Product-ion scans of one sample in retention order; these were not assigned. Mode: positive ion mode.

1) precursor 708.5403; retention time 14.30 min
mz <- c(184.0734, 222.0978, 706.5372, 708.5416)
intensity <- c(100, 5, 15, 26)

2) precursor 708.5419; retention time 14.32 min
mz <- c(86.0955, 184.0732, 222.0984, 706.5380, 708.5396)
intensity <- c(5, 100, 8, 15, 35)

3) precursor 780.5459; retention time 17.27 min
mz <- c(86.0955, 146.9816, 184.0734, 209.1903, 471.4043, 780.5493)
intensity <- c(7, 24, 100, 5, 8, 14)

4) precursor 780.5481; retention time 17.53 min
mz <- c(86.0956, 146.9815, 184.0733, 227.2010, 471.4023, 780.5489)
intensity <- c(5, 12, 100, 5, 8, 9)

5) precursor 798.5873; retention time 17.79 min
mz <- c(71.0841, 113.1318, 149.0229, 167.0339, 184.0734, 279.1596, 391.2842, 413.2665)
intensity <- c(4, 11, 100, 27, 11, 7, 41, 23)

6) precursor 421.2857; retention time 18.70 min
mz <- c(149.0228, 251.0817, 321.1600, 421.2850)
intensity <- c(14, 100, 5, 36)

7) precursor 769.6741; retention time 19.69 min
mz <- c(86.0959, 146.9817, 179.0011, 184.0733, 194.9968, 213.0061, 769.6711)
intensity <- c(6, 9, 13, 100, 11, 5, 18)

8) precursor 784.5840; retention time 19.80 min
mz <- c(86.0959, 184.0735, 784.5806)
intensity <- c(5, 100, 12)

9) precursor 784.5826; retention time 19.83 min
mz <- c(86.0958, 184.0737, 784.5850)
intensity <- c(4, 100, 13)

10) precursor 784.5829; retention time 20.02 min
mz <- c(86.0958, 184.0737, 784.5839)
intensity <- c(5, 100, 11)

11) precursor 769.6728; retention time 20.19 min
mz <- c(86.0952, 164.9849, 179.0008, 184.0732, 194.9966, 197.0117, 213.0068, 229.0023, 769.6729)
intensity <- c(4, 24, 64, 100, 40, 20, 15, 15, 58)

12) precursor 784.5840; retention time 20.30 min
mz <- c(86.0961, 184.0735, 784.5845)
intensity <- c(5, 100, 12)

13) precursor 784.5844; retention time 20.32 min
mz <- c(124.9999, 184.0737, 784.5839)
intensity <- c(4, 100, 14)

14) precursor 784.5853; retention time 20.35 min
mz <- c(184.0737, 784.5837)
intensity <- c(100, 12)

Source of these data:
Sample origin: Mus musculus
Instrument: impact II
Study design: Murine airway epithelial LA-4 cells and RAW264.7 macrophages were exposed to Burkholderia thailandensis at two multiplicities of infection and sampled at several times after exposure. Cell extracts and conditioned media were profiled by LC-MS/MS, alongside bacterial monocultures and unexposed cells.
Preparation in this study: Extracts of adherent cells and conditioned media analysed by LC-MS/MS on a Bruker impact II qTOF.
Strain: RAW264.7
Time: 24 h post exposure
Dose: MOI 20
Treatment: exposed to B. thailandensis
Material: cells
Study: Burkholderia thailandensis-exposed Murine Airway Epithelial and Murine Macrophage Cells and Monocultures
